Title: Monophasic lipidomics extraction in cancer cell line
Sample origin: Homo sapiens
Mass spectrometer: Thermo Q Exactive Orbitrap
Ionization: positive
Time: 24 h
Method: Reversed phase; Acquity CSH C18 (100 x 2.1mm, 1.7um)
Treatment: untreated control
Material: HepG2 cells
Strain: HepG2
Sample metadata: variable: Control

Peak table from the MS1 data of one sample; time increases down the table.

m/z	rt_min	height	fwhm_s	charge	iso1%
946.4510	7.17	2.0e5	7	-	-
836.5412	7.18	4.8e6	7	1	49
900.5079	7.18	6.9e5	6	1	54
603.5253	7.18	3.3e5	6	-	-
779.9756	7.18	2.3e5	5	-	-
838.6053	7.18	2.0e5	5	-	-
802.5346	7.19	2.7e6	5	1	52
824.5917	7.19	3.0e5	3	-	-
702.5483	7.19	2.7e5	4	-	-
577.5098	7.19	2.6e5	3	-	-
922.4945	7.19	2.1e5	4	-	-
800.5202	7.19	2.1e5	3	-	-
715.5756	7.20	2.9e6	5	1	45
664.5275	7.20	2.0e6	5	1	39
688.5254	7.20	8.4e5	6	1	47
762.5654	7.20	4.7e5	10	1	61
731.0471	7.20	2.9e5	7	-	-
730.5918	7.21	8.4e5	5	-	-
776.4595	7.21	5.2e5	4	1	36
840.5724	7.21	3.7e5	5	-	-
613.5186	7.23	2.2e6	6	1	40
880.4446	7.23	8.2e5	4	1	41
597.4880	7.23	4.5e5	4	1	56
825.6094	7.23	4.5e5	4	1	47
839.6234	7.23	2.4e5	3	-	-
1070.3849	7.23	2.3e5	4	-	-
782.4945	7.24	2.3e6	7	1	49
895.5285	7.24	1.9e6	5	1	46
873.5466	7.24	1.4e6	6	1	58
748.5112	7.24	9.3e5	7	1	49
917.5081	7.24	2.9e5	5	1	56
798.4641	7.24	2.3e5	10	-	-
770.4990	7.24	2.3e5	10	-	-
911.4976	7.24	2.0e5	4	-	-
804.4733	7.24	5.2e5	5	1	48
692.5775	7.24	2.9e5	4	-	-
806.6324	7.24	2.7e5	8	-	-
741.5545	7.24	2.6e5	4	-	-
651.5323	7.24	2.1e5	7	-	-
924.4335	7.24	2.1e5	6	-	-
